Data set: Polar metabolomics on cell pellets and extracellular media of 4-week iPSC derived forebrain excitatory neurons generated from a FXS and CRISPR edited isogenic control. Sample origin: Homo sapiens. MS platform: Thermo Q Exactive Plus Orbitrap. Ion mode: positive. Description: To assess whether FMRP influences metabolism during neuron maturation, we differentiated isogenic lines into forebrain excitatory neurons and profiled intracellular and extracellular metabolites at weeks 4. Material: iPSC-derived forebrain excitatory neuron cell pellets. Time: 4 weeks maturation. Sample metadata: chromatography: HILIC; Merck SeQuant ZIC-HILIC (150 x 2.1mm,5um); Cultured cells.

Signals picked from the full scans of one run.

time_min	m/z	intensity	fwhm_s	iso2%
4.89	113.108	2.0e6	27	-
4.89	166.095	1.7e6	14	-
4.91	137.046	5.4e6	19	-
4.98	88.076	6.5e6	13	-
4.98	404.185	1.4e6	11	-
5.01	121.084	4.4e6	6	-
5.01	139.098	1.4e6	11	-
5.01	83.061	1.3e6	19	-
5.13	156.077	8.3e6	11	-
5.15	198.095	1.9e6	10	-
5.18	74.097	5.8e6	23	-
5.20	239.118	2.2e6	10	-
5.20	83.061	2.0e6	16	-
5.20	198.075	1.4e6	27	-
5.25	198.097	2.7e6	21	-
5.27	133.105	6.2e6	13	-
5.27	284.164	5.9e6	37	-
5.27	168.077	2.0e6	30	-
5.27	95.061	1.5e6	36	-
5.29	198.087	4.6e8	33	1
5.29	156.077	9.2e6	23	-
5.29	88.076	4.3e6	10	-
5.29	239.119	3.1e6	7	-
5.29	113.108	2.2e6	11	-
5.29	93.045	1.4e6	18	-
5.32	110.072	2.8e7	26	-
5.32	436.186	1.5e7	30	5
5.32	152.082	5.4e6	34	-
5.32	118.086	3.7e6	6	-
5.32	104.107	3.6e6	21	-
5.32	124.087	3.2e6	31	-
5.34	74.097	5.2e6	13	-
5.34	198.098	2.9e6	10	-
5.36	86.097	1.0e8	10	-
5.36	88.076	3.6e6	14	-
5.39	199.085	4.3e6	34	-
5.39	198.080	3.5e6	14	-
5.39	111.075	1.6e6	31	-
5.39	239.126	1.2e6	11	-
5.41	180.077	4.9e6	33	-
5.44	204.123	6.9e7	27	-
5.44	241.110	5.2e6	28	-
5.44	239.118	3.9e6	18	-
5.44	242.105	2.8e6	28	-
5.44	132.097	1.5e6	8	-
5.46	133.105	1.6e7	11	-
5.46	715.303	2.6e6	30	-
5.46	106.087	1.5e6	25	-
5.51	133.032	3.3e6	7	-
5.53	239.106	6.9e8	30	4
5.53	477.205	6.3e7	31	8
5.53	240.104	4.3e6	30	-
5.53	132.098	1.5e6	14	-
5.53	134.106	1.2e6	20	-
5.53	133.099	1.1e6	21	-
5.55	173.129	2.9e6	20	-
5.55	92.111	1.3e6	20	-
5.58	132.102	2.5e8	23	-
5.58	86.097	1.4e8	20	-
5.58	370.200	1.7e7	20	2
5.58	139.119	2.1e6	37	-
5.60	130.159	5.3e6	7	-
5.60	74.097	4.2e6	8	-
5.60	88.076	3.1e6	6	-
5.60	239.122	1.6e6	27	-
5.60	239.082	1.3e6	23	-
5.65	118.087	1.0e7	13	-
5.65	104.053	3.6e6	8	-
5.67	156.072	2.7e6	10	-
5.67	388.157	1.8e6	14	10
5.69	150.058	3.4e7	17	5
5.69	133.032	1.3e7	11	4
5.69	74.097	4.9e6	6	-
5.69	139.050	3.9e6	6	-
5.69	737.285	3.5e6	16	18
5.69	146.060	2.4e6	9	-
5.72	188.071	5.5e7	16	-
5.72	443.196	9.3e6	11	4
5.72	499.187	6.4e6	13	7
5.72	104.053	3.7e6	13	-
5.72	159.092	1.6e6	16	-
5.72	144.081	1.2e6	14	-
5.74	205.097	4.5e7	16	-
5.74	419.116	1.5e6	30	-
5.74	118.065	1.3e6	16	-
5.77	130.159	1.6e7	19	-
5.77	261.088	1.0e7	14	5
5.77	171.149	3.3e6	17	-
5.77	248.149	2.4e6	21	-
5.77	72.081	1.7e6	38	-
5.79	277.062	5.3e6	13	8
5.79	79.022	2.7e6	128	-
5.79	116.071	2.3e6	41	-
5.81	139.050	6.3e6	17	-
5.81	133.106	2.4e6	10	-
5.93	74.097	6.0e6	16	-
5.96	418.112	8.2e6	34	-
5.96	136.062	1.3e6	37	-
5.98	127.050	3.0e6	6	-
6.01	72.081	3.9e6	13	-
6.03	104.107	1.7e6	32	-
6.03	157.061	1.2e6	23	-
6.05	132.102	9.8e6	6	-
6.05	206.104	4.6e6	25	-
6.05	171.149	3.0e6	6	-
6.08	72.081	1.3e7	4	-
6.08	113.108	2.8e6	42	-
6.08	116.071	2.5e6	6	-
6.08	111.092	1.3e6	42	-
6.18	72.081	3.8e7	6	-
6.18	127.050	9.8e6	16	1
6.18	132.102	9.6e6	23	-
6.18	81.045	1.8e6	14	-
6.18	104.071	1.5e6	32	-
6.18	100.113	1.1e6	24	-
6.20	119.090	8.8e6	10	-
6.22	222.116	6.5e6	20	-
6.22	117.074	2.7e6	4	-
6.27	70.066	9.0e6	4	-
6.27	171.113	2.9e6	23	-
6.30	118.086	1.5e8	13	-
6.30	72.081	6.8e7	16	-
6.30	119.090	8.3e6	13	-
6.30	159.113	2.1e6	17	-
6.30	123.103	1.2e6	16	-
6.32	166.072	1.1e6	14	-
6.34	70.066	4.1e7	6	-
6.34	117.068	2.5e6	6	-
6.39	116.071	1.2e9	7	-
6.41	74.097	4.4e6	10	-
6.44	116.083	2.6e6	21	-
6.44	244.098	1.5e6	28	-
6.46	70.066	9.9e7	11	-
6.46	138.053	2.9e6	20	-
6.46	116.059	2.3e6	16	-
6.48	116.066	1.2e7	13	-
6.48	116.065	4.2e6	21	-
6.48	160.035	3.3e6	27	-
6.48	116.057	2.7e6	13	-
6.51	116.075	1.2e7	23	3
6.51	116.074	9.8e6	26	4
6.51	117.068	6.3e6	13	-
6.51	116.079	4.0e6	17	-
6.51	116.030	2.5e6	16	-
6.53	192.576	1.3e6	18	-
6.53	384.144	1.1e6	21	-
6.56	116.071	1.8e9	10	-
6.56	368.167	5.4e6	20	16
6.56	310.107	1.3e6	21	-
6.58	70.066	1.0e8	14	-
6.58	337.179	1.9e6	34	-
6.63	116.071	1.8e9	10	1
6.63	117.074	1.1e8	24	1
6.63	70.066	9.3e7	7	-
6.63	157.097	9.8e6	26	-
6.63	121.088	4.0e6	24	-
6.67	234.077	4.1e6	40	-
6.67	250.051	2.1e6	36	-
6.70	182.081	1.2e7	19	-
6.70	74.097	4.9e6	14	-
6.72	71.070	4.5e6	6	-
6.72	165.055	2.7e6	19	-
6.75	136.076	3.2e6	19	-
6.75	123.044	1.2e6	20	-
6.79	90.092	2.2e6	20	-
6.82	74.097	6.9e6	13	-
6.82	118.123	3.4e6	7	-
6.89	114.067	1.2e6	19	-
6.91	111.092	1.7e6	24	-
6.94	72.081	4.6e6	39	-
6.94	113.108	3.3e6	9	-
6.94	87.045	2.6e6	7	-
6.94	162.105	1.3e6	19	-
6.96	122.081	1.1e7	13	-
6.96	104.071	1.5e6	29	-
7.01	162.113	1.9e8	19	1
7.01	87.045	3.0e6	6	-
7.03	146.118	3.6e7	14	-
7.03	147.121	2.8e6	14	-
7.03	100.113	1.2e6	22	-
7.06	74.097	7.1e6	12	-
7.06	171.149	3.6e6	70	-
7.06	90.092	1.2e6	14	-
7.08	88.076	4.8e6	40	-
7.08	198.089	4.1e6	12	-
7.08	113.108	3.3e6	32	-
7.08	173.092	1.6e6	14	-
7.08	115.123	1.2e6	27	-
7.10	123.056	1.7e6	33	-
7.18	74.097	6.8e6	20	-
7.18	166.053	4.6e6	9	5
7.18	147.022	1.7e6	6	5
7.20	88.113	1.6e6	16	-
7.22	259.093	1.8e6	10	-
7.22	247.058	1.5e6	10	-
7.27	70.066	1.7e6	32	-
7.30	168.077	2.1e6	13	-
7.32	158.154	1.2e6	17	-
7.42	338.050	1.7e6	13	-
7.42	114.055	1.6e6	23	-
7.44	713.067	2.6e6	13	81
7.44	711.070	2.3e6	13	-
7.44	340.047	1.4e6	13	-
7.44	446.054	1.2e6	13	-
7.46	178.071	1.5e6	10	-
7.49	118.087	3.5e6	55	-
7.49	274.092	1.5e6	11	-
7.51	132.066	1.4e7	6	-
7.51	121.069	3.6e6	6	-
7.51	104.107	3.0e6	6	-
7.51	164.029	2.0e6	10	-
7.51	310.113	1.5e6	10	-
7.51	205.068	1.3e6	7	-
7.54	212.095	3.4e7	32	4
7.54	90.055	1.7e6	4	-
7.56	74.061	4.3e7	10	-
7.56	336.087	7.4e6	9	-
7.56	362.084	4.3e6	33	-
7.56	86.097	2.5e6	6	-
7.56	234.077	2.0e6	9	-
7.58	114.066	2.3e6	6	-
7.61	133.080	2.7e7	6	-
7.61	133.074	6.7e6	6	-
7.61	146.081	1.5e6	14	-
7.63	258.124	3.3e6	31	-
7.63	258.121	2.8e6	31	-
7.63	385.154	1.8e6	14	-
7.63	259.108	1.6e6	33	-
7.63	161.092	1.6e6	13	-
7.65	120.066	2.6e8	11	1
7.65	102.055	5.4e7	11	-
7.65	74.061	5.1e7	10	-
7.65	132.066	3.4e7	14	-
7.65	258.128	1.2e6	14	-
7.65	97.076	1.2e6	16	-
7.68	86.061	3.3e6	23	-
7.70	343.165	1.6e6	26	-
7.73	280.092	1.2e7	33	-
7.73	296.066	2.6e6	31	-
7.75	132.081	1.1e7	14	-
7.77	133.080	9.7e7	17	-
7.77	389.179	1.8e7	17	3
7.77	132.084	5.9e6	18	-
7.77	86.097	2.9e6	11	-
7.77	132.127	2.6e6	18	-
7.77	115.051	1.1e6	16	-
7.80	263.146	1.3e7	14	-
7.82	132.077	2.3e9	18	-
7.82	90.055	4.7e7	14	-
7.82	133.074	2.5e7	18	-
7.82	104.108	1.4e7	9	-
7.82	87.079	1.5e6	14	-
7.82	125.000	1.2e6	20	-
7.82	646.282	1.1e6	11	-
7.84	262.103	1.8e6	11	-
7.84	258.092	1.5e6	28	-
7.87	133.080	1.0e8	13	-
7.87	114.066	3.2e7	6	22
7.87	104.107	2.3e7	11	-
7.87	515.213	1.8e7	14	4
7.87	132.085	5.1e6	17	-
7.87	132.089	3.7e6	16	-
7.87	86.097	3.2e6	6	-
7.87	794.297	1.1e6	7	-
7.89	258.110	4.9e8	31	1
7.89	84.045	1.2e7	4	-
7.89	110.072	5.2e6	11	-
7.89	537.195	4.0e6	17	-
7.89	284.106	3.6e6	21	-
7.89	132.028	2.8e6	20	-
7.89	132.091	1.9e6	21	-
7.89	134.077	1.2e6	20	-
7.91	106.087	5.1e6	17	-
7.94	74.097	7.0e6	30	-
7.94	129.066	6.9e6	11	-
7.96	86.097	2.6e6	6	-
7.99	131.053	1.2e7	7	-
7.99	123.055	2.5e6	18	-
8.01	104.107	1.0e7	9	-
8.01	133.074	7.8e6	7	-
8.01	126.022	2.1e6	13	-
8.03	171.076	1.8e7	9	-
8.03	170.058	1.2e6	13	-
8.06	156.077	8.7e7	10	-
8.06	101.071	5.4e6	10	-
8.06	86.097	3.5e6	6	-
8.06	162.097	2.1e6	26	-
8.06	130.045	1.8e6	9	-
8.08	110.027	2.9e7	17	5
8.08	169.058	4.6e6	16	-
8.08	113.108	3.4e6	37	-
8.08	133.074	2.9e6	6	-
8.08	92.017	2.4e6	13	-
8.10	147.076	3.0e8	18	1
8.10	84.045	5.4e7	6	-
8.10	146.093	5.0e6	11	-
8.10	72.081	2.9e6	41	-
8.13	130.050	2.8e8	18	1
8.13	156.077	9.0e7	20	1
8.13	110.072	2.4e7	14	-
8.13	171.076	2.3e7	10	-
8.13	74.097	7.7e6	16	-
8.13	116.071	7.5e6	20	-
8.13	664.117	5.8e6	18	7
8.13	171.149	3.8e6	53	-
8.13	148.074	3.2e6	18	-
8.13	365.105	2.9e6	13	-
8.13	133.061	2.2e6	13	-
8.13	95.061	1.2e6	33	-
8.15	84.045	6.0e7	16	-
8.15	148.080	1.7e7	18	-
8.15	123.056	4.0e6	17	-
8.15	86.097	3.1e6	9	-
8.15	330.073	1.9e6	27	-
8.15	147.072	1.6e6	7	-
8.15	147.081	1.3e6	16	-
8.17	86.061	4.8e6	7	-
8.17	87.045	2.9e6	6	-
8.22	104.071	3.2e7	6	-
8.25	133.061	2.9e6	11	-
8.27	131.118	4.0e6	13	-
8.27	113.108	3.5e6	14	-
8.29	171.149	3.6e6	14	-
8.29	118.061	2.4e6	4	-
8.32	104.107	9.5e6	14	-
8.34	104.071	7.5e7	7	-
8.34	87.045	2.2e7	16	-
8.34	72.081	2.8e6	40	-
8.34	513.139	1.3e6	18	-
8.36	159.149	2.6e6	10	-
8.39	86.061	2.2e7	14	-
8.39	113.108	3.1e6	25	-
8.39	128.071	2.8e6	14	-
8.39	118.087	2.4e6	30	-
8.39	76.040	2.2e6	7	-
8.39	144.066	1.6e6	8	-
8.41	162.076	4.6e6	8	-
8.41	184.054	1.2e6	16	-
8.43	308.091	2.5e7	20	4
8.43	98.985	1.1e6	10	-
8.46	105.074	2.4e6	7	-
8.48	76.040	4.1e6	11	-
8.48	83.061	2.6e6	45	-
8.48	184.099	1.1e6	6	-
8.48	101.035	1.1e6	14	-
8.53	118.061	1.1e8	14	-
8.53	106.050	2.0e7	11	-
8.53	301.127	7.1e6	13	-
8.53	102.055	6.3e6	11	-
8.53	111.092	2.0e6	92	-
8.53	119.058	1.1e6	14	-
8.55	148.061	9.8e7	18	1
8.55	262.051	1.2e7	40	-
8.55	86.097	5.8e6	21	-
8.55	88.040	2.7e6	17	-
8.55	306.130	1.2e6	11	-
8.55	198.053	1.2e6	17	-
8.58	216.063	1.1e7	16	-
8.58	389.121	1.7e6	33	-
8.58	399.129	1.6e6	17	-
8.58	184.155	1.5e6	17	-
8.58	222.029	1.2e6	31	-
8.60	104.107	8.3e6	8	-
8.60	184.080	5.8e6	21	-
8.60	184.084	3.9e6	18	-
8.60	184.060	2.2e6	18	-
8.60	184.099	1.8e6	13	-
8.60	184.050	1.7e6	11	-
8.62	367.139	1.4e8	20	2
8.62	162.076	1.5e7	13	-
8.62	125.000	6.3e6	20	-
8.62	98.985	2.0e6	13	-
8.65	184.073	1.4e9	21	1
8.65	86.097	6.5e6	16	-
8.65	185.071	5.6e6	18	-
8.65	206.055	5.4e6	40	-
8.65	550.206	4.1e6	13	-
8.65	176.055	1.8e6	13	-
8.65	166.026	1.4e6	23	-
8.67	134.045	5.5e6	17	-
8.67	140.011	1.4e6	20	-
8.69	162.076	2.0e7	9	-
8.69	184.089	3.2e6	18	-
8.69	98.060	1.5e6	17	-
8.72	104.107	9.2e6	14	-
8.72	116.071	7.1e6	35	-
8.72	144.066	7.0e6	17	-
8.74	427.106	3.6e6	30	-
8.79	134.045	4.2e6	10	-
8.79	399.144	1.9e6	28	-
8.79	395.161	1.5e6	20	-
8.81	114.067	7.9e6	13	-
8.84	110.072	5.7e6	9	-
8.91	110.072	6.1e6	10	-
8.91	111.092	2.1e6	4	-
8.91	395.109	1.9e6	20	-
8.93	74.097	8.5e6	11	-
8.93	86.097	4.4e6	14	-
8.93	147.076	1.7e6	10	-
8.95	489.115	2.6e6	14	3
